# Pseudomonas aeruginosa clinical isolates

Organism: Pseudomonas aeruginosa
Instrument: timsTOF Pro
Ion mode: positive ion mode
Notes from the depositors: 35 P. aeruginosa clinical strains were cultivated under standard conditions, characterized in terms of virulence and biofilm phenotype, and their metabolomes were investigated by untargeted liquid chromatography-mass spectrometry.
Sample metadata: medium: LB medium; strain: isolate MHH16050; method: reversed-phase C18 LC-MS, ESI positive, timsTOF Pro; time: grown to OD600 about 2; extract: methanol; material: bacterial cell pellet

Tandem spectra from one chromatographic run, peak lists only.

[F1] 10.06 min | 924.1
70.7 10; 86.6 3; 136.2 4; 194.9 12; 247.9 4; 256.9 5; 290.9 3; 291.9 9; 347.2 4; 393.6 3; 440.1 4; 494.8 4; 495.8 4; 503.0 8; 504.0 4; 535.5 3; 807.1 4; 924.1 100

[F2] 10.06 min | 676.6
70.7 87; 72.7 17; 98.5 10; 120.3 33; 121.3 4; 126.3 7; 171.1 8; 194.9 6; 199.0 20; 216.9 6; 244.9 8; 278.9 7; 296.0 10; 342.2 8; 360.3 5; 376.5 14; 474.6 100; 475.6 27

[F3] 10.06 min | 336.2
55.8 8; 70.7 100; 71.7 5; 72.7 48; 86.6 31; 98.5 10; 103.4 7; 120.3 55; 121.3 4; 126.3 9; 132.3 7; 134.7 19; 135.2 3; 167.1 4; 171.1 13; 194.9 3; 199.0 5; 216.9 4

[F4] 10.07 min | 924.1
70.7 13; 120.3 3; 194.9 11; 289.9 5; 291.9 10; 347.2 3; 362.3 4; 393.6 4; 405.7 5; 440.1 3; 466.4 3; 503.0 14; 504.0 3; 536.5 8; 538.6 6; 660.1 4; 807.1 6; 924.1 100

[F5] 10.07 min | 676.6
70.7 81; 71.7 3; 72.7 16; 98.5 10; 120.3 33; 126.3 6; 171.1 9; 194.9 5; 199.0 19; 216.9 7; 244.9 5; 278.9 7; 296.0 8; 342.2 7; 360.3 4; 376.5 12; 474.6 100; 475.6 27

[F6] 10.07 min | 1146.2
70.7 63; 98.5 14; 120.3 83; 126.3 29; 167.1 17; 194.9 41; 198.9 13; 216.9 100; 217.9 16; 232.9 12; 244.9 66; 342.2 33; 428.0 13; 456.4 11; 789.7 20; 939.7 30; 940.7 14; 1146.2 19

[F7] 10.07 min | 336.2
55.8 6; 70.7 100; 72.7 46; 86.6 32; 98.5 13; 103.4 7; 120.3 53; 121.3 4; 126.3 10; 132.3 6; 134.7 20; 135.2 4; 167.1 5; 169.1 3; 171.1 15; 194.9 5; 199.0 5; 216.9 5

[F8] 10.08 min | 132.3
57.8 12; 59.8 10; 69.7 9; 86.5 11; 86.6 6; 86.6 100; 86.7 5; 104.4 10; 109.3 10; 119.2 8

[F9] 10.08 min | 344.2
55.8 10; 70.7 100; 71.7 20; 81.6 9; 84.6 9; 86.6 9; 89.6 7; 102.4 11; 110.4 10; 120.3 22; 130.2 8; 132.3 16; 160.0 7; 167.1 9; 180.9 7; 199.0 10; 273.4 10; 298.0 10

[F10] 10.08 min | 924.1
70.7 15; 194.9 11; 238.9 6; 248.8 8; 256.9 4; 289.9 5; 291.9 15; 354.3 4; 362.3 5; 440.1 7; 494.8 5; 503.0 17; 504.0 5; 536.5 5; 538.6 8; 660.1 5; 807.1 5; 924.1 100

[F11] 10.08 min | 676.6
70.7 99; 72.7 18; 98.5 10; 120.3 42; 121.3 4; 126.3 7; 171.1 10; 194.9 7; 199.0 24; 216.9 8; 244.9 6; 278.9 7; 296.0 11; 342.2 8; 360.3 4; 376.5 13; 474.6 100; 475.6 26

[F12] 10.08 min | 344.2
70.7 100; 72.7 24; 86.6 17; 86.6 34; 110.4 13; 120.3 50; 126.3 14; 134.7 13; 163.1 13; 167.1 21; 171.1 26; 176.9 12; 198.9 15; 200.0 12; 216.9 12; 226.9 20; 333.1 11; 336.6 10

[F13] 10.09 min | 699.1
70.7 11; 72.7 4; 86.6 3; 91.5 3; 98.5 2; 120.3 3; 138.2 6; 193.0 3; 238.9 5; 243.9 3; 334.2 3; 336.2 4; 434.1 4; 435.1 3; 451.2 2; 583.5 5; 584.5 2; 699.1 100

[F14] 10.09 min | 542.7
70.7 100; 71.7 7; 72.7 16; 84.6 11; 84.6 5; 86.6 11; 98.5 29; 120.3 21; 126.3 7; 183.0 4; 194.9 8; 199.0 6; 214.9 11; 216.9 4; 243.9 7; 244.9 4; 342.2 11; 438.6 4

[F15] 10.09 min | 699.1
70.7 12; 72.7 6; 86.6 3; 138.2 6; 193.0 3; 228.9 2; 234.8 4; 238.9 5; 244.9 3; 334.2 2; 336.2 5; 387.6 2; 434.1 3; 435.1 2; 536.6 2; 583.5 6; 584.5 2; 699.1 100

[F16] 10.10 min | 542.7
69.7 7; 70.7 100; 73.7 6; 86.6 18; 98.5 22; 115.4 7; 116.3 10; 120.3 43; 126.3 13; 171.1 8; 172.0 6; 194.9 10; 210.9 11; 212.9 6; 214.9 12; 274.9 6; 314.1 9; 342.2 27

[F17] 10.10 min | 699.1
70.7 12; 72.7 4; 86.6 2; 91.5 4; 116.3 2; 138.2 6; 171.1 2; 234.8 3; 238.9 2; 244.9 2; 290.0 2; 336.2 3; 382.5 2; 422.9 2; 434.1 2; 583.5 7; 584.5 3; 699.1 100

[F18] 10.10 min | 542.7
70.7 100; 72.7 11; 86.6 11; 98.5 34; 120.3 51; 126.3 12; 128.3 5; 183.0 5; 202.9 6; 214.9 17; 223.8 5; 243.9 5; 248.9 5; 255.9 5; 328.2 7; 342.2 20; 434.1 5; 527.4 8

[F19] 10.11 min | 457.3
55.8 11; 70.7 31; 72.7 52; 73.7 7; 84.6 4; 86.6 8; 91.5 5; 116.3 8; 119.3 10; 136.2 100; 137.2 12; 183.0 3; 194.9 4; 228.9 4; 229.9 4; 234.9 29; 235.9 8; 248.8 3

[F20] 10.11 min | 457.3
55.8 12; 70.7 35; 72.7 54; 84.6 3; 91.5 12; 116.3 7; 119.3 4; 122.2 3; 136.2 100; 137.2 6; 151.1 3; 192.9 3; 228.9 4; 234.9 26; 235.9 5; 262.9 6; 325.1 4; 457.3 4

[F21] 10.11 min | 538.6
70.7 100; 71.7 2; 72.7 3; 86.6 6; 98.4 5; 98.5 5; 116.3 2; 126.3 5; 136.2 2; 183.0 6; 183.0 2; 194.9 4; 210.9 3; 228.9 35; 229.9 7; 308.0 4; 326.1 58; 327.2 15

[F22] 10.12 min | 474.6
70.7 100; 72.7 11; 86.6 18; 87.6 14; 91.5 14; 98.5 12; 118.3 16; 120.3 9; 120.3 16; 136.2 12; 148.1 13; 230.9 12; 236.8 9; 243.9 9; 244.9 15; 292.0 9; 360.3 12; 436.5 9

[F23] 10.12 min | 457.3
55.8 7; 70.7 46; 71.7 8; 72.7 49; 91.5 11; 110.4 7; 116.3 5; 118.3 6; 119.3 5; 136.2 100; 137.2 7; 165.1 4; 194.9 5; 228.9 5; 234.9 24; 262.9 5; 325.1 8; 405.7 9

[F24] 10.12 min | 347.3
55.8 6; 57.8 5; 70.7 26; 71.7 4; 72.7 100; 73.7 11; 84.6 5; 91.5 3; 98.5 3; 107.4 5; 120.3 10; 129.2 4; 138.2 6; 139.2 4; 155.1 4; 171.1 10; 278.9 4; 334.2 3

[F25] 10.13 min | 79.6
46.8 3; 47.8 6; 49.8 11; 61.8 18; 62.8 3; 63.7 15; 64.7 100; 77.6 1; 79.6 30

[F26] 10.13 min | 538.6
56.8 3; 69.7 3; 70.7 100; 71.7 7; 86.6 7; 98.4 2; 99.5 2; 116.3 3; 120.3 2; 126.3 4; 167.1 3; 183.0 6; 194.9 2; 228.9 29; 229.9 4; 308.0 2; 326.1 57; 327.2 5

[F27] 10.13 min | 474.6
70.7 100; 72.7 15; 87.6 14; 98.5 16; 105.4 18; 120.3 23; 130.2 13; 132.2 14; 132.2 13; 176.9 13; 210.9 21; 216.9 14; 228.9 21; 296.0 19; 319.0 13; 345.5 17; 360.3 17; 395.7 19

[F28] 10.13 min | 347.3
57.8 14; 70.7 69; 72.7 100; 73.7 14; 86.6 8; 98.5 11; 110.4 8; 112.4 9; 120.3 32; 130.2 11; 151.2 8; 155.1 12; 169.0 10; 171.1 32; 174.0 8; 187.9 17; 234.8 16; 244.9 9

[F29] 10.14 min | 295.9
56.8 4; 69.7 8; 77.6 7; 89.5 13; 116.3 10; 128.2 13; 140.1 10; 167.0 12; 193.9 4; 199.9 5; 212.8 5; 242.8 6; 268.9 5; 280.9 6; 281.9 5; 292.9 10; 295.9 100; 296.0 4

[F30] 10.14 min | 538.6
70.7 100; 71.7 5; 72.7 3; 86.6 8; 98.4 4; 115.3 3; 116.3 6; 126.3 7; 166.0 2; 167.1 2; 183.0 5; 194.9 5; 210.9 3; 228.9 45; 229.9 12; 308.0 4; 326.1 69; 327.2 9

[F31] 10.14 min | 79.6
47.8 2; 47.8 11; 49.8 12; 49.8 2; 61.8 12; 62.8 7; 63.7 3; 64.7 100; 65.5 1; 79.6 26

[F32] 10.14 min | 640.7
70.7 100; 71.7 8; 72.7 6; 84.6 11; 86.6 46; 102.4 5; 116.3 26; 120.3 60; 136.2 26; 226.9 6; 228.9 9; 232.9 39; 232.9 14; 233.9 14; 260.9 46; 260.9 11; 261.9 5; 376.5 13

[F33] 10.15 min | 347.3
55.8 44; 57.8 13; 70.7 73; 72.7 100; 73.7 6; 86.6 19; 91.5 21; 103.4 10; 110.4 13; 120.3 11; 146.1 8; 155.1 8; 168.0 7; 168.0 7; 171.1 15; 178.9 10; 187.9 14; 284.9 11

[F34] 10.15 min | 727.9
70.7 100; 71.7 11; 86.6 18; 141.2 6; 150.1 6; 152.1 5; 167.1 9; 183.0 20; 194.9 9; 198.9 5; 228.9 73; 229.9 5; 229.9 16; 320.1 6; 362.3 6; 440.2 7; 441.2 4; 466.5 5

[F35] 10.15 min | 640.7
70.7 100; 71.7 8; 72.7 5; 86.6 20; 101.5 6; 116.3 35; 120.3 47; 136.2 15; 183.0 6; 229.9 5; 232.9 46; 232.9 8; 233.9 7; 260.9 37; 260.9 5; 261.9 9; 376.5 12; 377.5 5

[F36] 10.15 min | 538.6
70.7 100; 71.7 6; 84.6 4; 86.6 8; 98.4 3; 98.5 2; 110.4 4; 116.3 3; 120.3 3; 183.0 4; 194.9 5; 225.9 3; 226.9 4; 228.9 27; 229.9 3; 238.9 3; 326.1 71; 327.2 7

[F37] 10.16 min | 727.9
70.7 92; 84.6 5; 86.6 15; 120.3 5; 150.1 5; 167.1 5; 183.0 12; 194.9 5; 210.9 6; 228.9 100; 229.9 14; 264.9 6; 320.1 15; 362.3 4; 380.5 5; 434.1 6; 440.2 15; 466.5 5

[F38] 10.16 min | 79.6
47.8 23; 49.8 9; 61.7 5; 61.8 7; 62.8 14; 63.7 21; 64.7 100; 77.6 3; 79.6 54

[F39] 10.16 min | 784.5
70.7 54; 72.7 21; 74.7 16; 86.6 22; 101.5 13; 119.3 13; 147.1 11; 169.1 11; 196.9 18; 229.9 22; 230.9 11; 243.9 15; 244.9 100; 245.9 13; 586.5 14; 732.0 28; 733.1 20; 782.9 12

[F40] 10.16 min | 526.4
70.7 100; 72.7 20; 84.6 12; 86.6 36; 120.3 15; 130.2 56; 155.1 19; 169.0 50; 170.0 11; 183.0 16; 184.0 10; 214.9 36; 228.9 17; 281.9 11; 310.0 13; 395.7 21; 411.8 27; 526.4 20

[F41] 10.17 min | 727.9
70.7 76; 71.7 4; 86.6 11; 150.1 6; 152.1 6; 167.1 4; 183.0 17; 194.9 4; 210.9 13; 228.9 100; 229.9 12; 236.9 4; 264.9 4; 320.1 11; 380.5 5; 434.1 4; 440.2 9; 466.5 5

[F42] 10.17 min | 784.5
70.7 71; 84.6 13; 86.6 11; 119.3 14; 120.3 27; 169.1 27; 183.0 10; 196.9 26; 216.9 10; 229.9 26; 244.9 100; 244.9 13; 245.9 14; 298.0 11; 586.5 12; 713.5 17; 732.0 43; 733.1 17

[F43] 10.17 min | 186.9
61.8 37; 65.7 4; 76.6 4; 90.5 6; 91.5 4; 92.5 6; 99.5 7; 103.4 4; 107.4 5; 115.3 5; 117.3 8; 126.3 3; 130.2 4; 132.2 4; 145.2 4; 163.9 3; 170.0 3; 186.9 100

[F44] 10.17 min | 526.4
70.7 100; 86.6 18; 120.3 10; 130.2 26; 142.2 20; 155.1 21; 169.0 43; 181.0 15; 182.0 10; 183.0 10; 214.9 33; 224.9 18; 228.9 10; 244.9 11; 281.9 15; 310.0 21; 395.7 13; 411.8 16

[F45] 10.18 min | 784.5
70.7 34; 86.6 10; 101.5 9; 120.3 9; 169.1 21; 196.9 19; 198.9 7; 216.9 8; 229.9 14; 244.9 100; 245.9 8; 342.2 13; 456.4 7; 586.5 9; 630.5 9; 732.0 33; 733.1 20; 784.5 6

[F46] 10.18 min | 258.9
70.7 5; 86.6 5; 91.5 15; 109.4 3; 120.3 4; 127.2 5; 128.2 7; 130.2 3; 141.2 5; 153.1 7; 154.1 23; 155.1 4; 168.0 6; 181.0 18; 204.9 6; 217.9 4; 256.9 8; 258.9 100

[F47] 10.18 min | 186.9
60.7 4; 60.8 4; 61.8 23; 62.7 4; 65.7 5; 68.7 3; 73.6 4; 79.6 9; 106.4 3; 115.3 6; 116.3 6; 118.2 4; 127.3 6; 129.1 4; 144.1 5; 145.2 6; 161.0 3; 186.9 100

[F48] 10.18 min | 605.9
70.7 100; 71.7 3; 72.7 4; 86.6 5; 116.3 25; 117.3 4; 120.3 11; 127.3 3; 136.2 6; 139.2 3; 167.0 11; 183.0 5; 211.9 3; 216.9 25; 243.9 5; 244.9 9; 340.2 12; 365.4 5

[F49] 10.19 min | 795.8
70.7 29; 86.6 5; 119.3 7; 169.1 5; 196.9 9; 214.9 5; 228.9 5; 229.9 14; 244.9 31; 245.9 8; 331.1 10; 626.9 6; 678.1 6; 679.1 5; 786.6 13; 787.1 6; 787.6 5; 795.8 100

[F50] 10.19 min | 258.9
65.7 5; 84.6 4; 85.6 9; 91.5 26; 127.2 14; 153.1 5; 154.1 52; 155.1 24; 168.0 4; 172.0 6; 178.9 6; 180.0 4; 181.0 30; 182.0 7; 230.8 5; 234.7 4; 255.8 8; 258.9 100

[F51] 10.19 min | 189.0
62.7 9; 65.7 8; 90.5 7; 91.5 37; 92.5 13; 103.4 10; 105.4 10; 115.3 20; 117.3 7; 118.3 7; 130.2 8; 143.2 8; 146.1 9; 161.1 8; 169.0 9; 171.0 23; 188.9 9; 189.0 100

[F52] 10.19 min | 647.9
70.7 100; 72.7 11; 86.6 16; 127.3 15; 141.2 4; 147.1 6; 155.1 15; 183.0 19; 210.9 15; 216.9 9; 228.9 6; 244.9 5; 267.9 4; 342.3 16; 343.3 5; 399.7 4; 490.9 4; 647.9 4

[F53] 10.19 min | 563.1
70.7 100; 72.7 65; 84.6 10; 84.6 16; 86.6 42; 118.3 16; 120.3 32; 169.1 15; 171.1 17; 212.9 12; 216.9 8; 225.9 14; 226.9 13; 228.9 16; 242.9 10; 498.5 20; 512.7 16; 549.3 9

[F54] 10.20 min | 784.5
70.7 32; 86.6 8; 101.5 6; 119.3 11; 120.3 8; 169.1 12; 196.9 18; 216.9 8; 229.9 14; 244.9 100; 245.9 9; 296.0 11; 342.2 8; 586.5 8; 630.5 6; 713.5 9; 732.0 40; 733.1 15

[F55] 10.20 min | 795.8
70.7 45; 74.7 32; 84.6 9; 86.6 11; 119.3 16; 126.3 10; 196.9 15; 214.9 12; 228.9 12; 229.9 21; 244.9 57; 245.9 9; 331.1 19; 678.1 9; 732.0 11; 787.1 10; 787.6 9; 795.8 100

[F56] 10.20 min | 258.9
85.6 3; 86.6 3; 91.5 16; 113.3 3; 116.3 3; 120.3 3; 127.2 4; 128.2 6; 153.1 3; 154.1 30; 155.1 11; 178.9 7; 180.0 4; 181.0 18; 182.0 3; 216.7 3; 256.9 4; 258.9 100

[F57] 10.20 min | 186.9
56.7 4; 58.8 5; 61.8 73; 62.7 6; 73.7 6; 75.6 5; 79.6 7; 90.5 5; 92.5 9; 99.5 5; 103.4 9; 116.3 5; 118.2 6; 119.3 5; 129.1 5; 143.1 5; 145.2 8; 186.9 100

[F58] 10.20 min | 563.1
70.7 100; 72.7 62; 83.6 8; 84.6 18; 84.6 9; 86.6 31; 102.4 11; 115.4 10; 116.3 10; 120.3 12; 129.3 8; 171.1 15; 183.0 8; 341.2 10; 344.2 12; 505.6 13; 512.7 16; 513.2 10

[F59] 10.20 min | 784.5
70.7 30; 74.7 6; 119.3 8; 120.3 11; 169.1 8; 196.9 14; 216.9 7; 229.9 16; 244.9 100; 245.9 10; 296.0 9; 331.1 7; 456.4 7; 586.5 9; 630.5 7; 713.5 9; 732.0 37; 733.1 16

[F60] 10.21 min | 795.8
70.7 58; 74.7 16; 86.6 9; 119.3 31; 169.1 25; 194.9 9; 196.9 18; 228.9 11; 229.9 25; 244.9 46; 331.1 11; 626.4 10; 626.9 11; 670.4 15; 733.1 11; 786.6 17; 787.6 9; 795.8 100

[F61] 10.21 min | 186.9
57.7 5; 61.8 58; 68.7 16; 79.6 6; 84.6 5; 89.5 5; 90.5 6; 91.5 6; 115.3 10; 116.3 5; 120.3 5; 127.3 11; 129.2 6; 142.2 6; 145.1 6; 151.2 4; 169.0 6; 186.9 100

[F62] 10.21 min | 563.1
70.7 100; 72.7 87; 84.6 29; 86.6 67; 86.6 15; 101.5 15; 102.4 14; 115.4 24; 120.3 24; 129.3 15; 171.1 39; 225.9 18; 228.9 22; 243.9 31; 341.2 17; 455.3 23; 455.8 13; 548.8 17

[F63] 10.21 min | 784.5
70.7 20; 86.6 4; 120.3 6; 169.1 9; 194.9 4; 196.9 10; 216.9 7; 229.9 9; 244.9 100; 245.9 10; 296.0 4; 331.1 7; 342.2 5; 586.5 6; 630.5 4; 713.5 6; 732.0 37; 733.1 14

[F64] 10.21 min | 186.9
56.7 5; 61.8 24; 62.7 6; 69.7 5; 75.6 6; 84.6 5; 89.5 5; 90.5 5; 91.5 5; 92.5 6; 97.5 4; 99.5 7; 101.3 5; 127.3 7; 143.1 5; 146.1 4; 171.0 5; 186.9 100

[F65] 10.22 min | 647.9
70.7 100; 71.7 5; 72.7 7; 84.6 6; 86.6 8; 98.5 5; 110.4 6; 120.3 17; 127.3 21; 155.1 12; 183.0 14; 210.9 12; 214.9 5; 216.9 8; 228.9 16; 342.3 25; 399.7 5; 485.8 5

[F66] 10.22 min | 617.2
70.7 100; 72.7 20; 86.6 28; 110.4 17; 116.3 31; 136.2 8; 141.2 11; 173.0 12; 184.0 11; 200.9 36; 211.9 19; 226.9 15; 228.9 10; 228.9 21; 262.9 9; 443.2 16; 501.0 14; 501.5 33

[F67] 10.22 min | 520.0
70.7 100; 71.7 20; 72.7 53; 74.7 10; 84.6 26; 86.6 36; 98.5 13; 101.5 25; 116.3 13; 119.3 17; 120.3 26; 169.1 19; 226.9 11; 228.9 21; 244.9 26; 347.7 10; 395.7 15; 456.4 12

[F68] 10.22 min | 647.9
70.7 100; 72.7 13; 86.6 22; 116.3 9; 120.3 12; 127.3 23; 155.1 21; 183.0 21; 210.9 33; 216.9 12; 228.9 15; 229.9 6; 243.9 7; 244.9 5; 302.0 12; 342.3 30; 343.3 6; 514.2 6

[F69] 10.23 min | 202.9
54.8 8; 69.7 8; 77.6 10; 86.6 8; 103.4 7; 105.4 9; 105.4 12; 107.3 7; 117.3 8; 119.3 7; 130.2 7; 145.1 7; 155.1 11; 156.1 7; 158.0 8; 184.9 100; 185.9 11; 202.9 60

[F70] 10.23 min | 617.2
70.7 100; 72.7 14; 84.6 12; 86.6 60; 110.4 22; 116.3 57; 120.3 22; 173.0 13; 183.0 18; 200.9 53; 210.9 11; 211.9 19; 244.9 13; 336.7 12; 344.2 14; 442.7 15; 501.0 46; 501.5 24

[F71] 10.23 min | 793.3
70.7 59; 72.7 13; 74.7 11; 86.6 19; 119.3 20; 169.1 20; 194.9 12; 196.9 16; 198.9 13; 214.9 12; 229.9 29; 244.9 100; 245.9 11; 331.1 15; 586.5 11; 626.4 12; 732.0 46; 733.1 21

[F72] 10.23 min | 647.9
70.7 100; 72.7 6; 86.6 20; 120.3 19; 127.3 40; 136.2 6; 155.1 31; 183.0 29; 210.9 43; 228.9 14; 244.9 11; 244.9 7; 283.9 6; 302.0 8; 342.3 50; 343.3 8; 399.7 10; 647.9 12

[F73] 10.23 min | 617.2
70.7 100; 72.7 22; 86.6 23; 88.5 11; 110.4 37; 116.3 20; 120.3 12; 136.2 11; 173.0 11; 183.0 9; 184.0 11; 200.9 22; 211.9 19; 228.9 28; 244.9 16; 443.7 9; 501.0 23; 501.5 18

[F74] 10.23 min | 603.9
70.7 100; 72.7 17; 84.6 12; 86.6 12; 116.3 21; 119.3 10; 120.3 18; 136.2 27; 167.0 15; 171.0 16; 211.9 14; 216.9 12; 228.9 12; 234.9 15; 244.9 14; 302.0 10; 329.1 9; 330.1 14
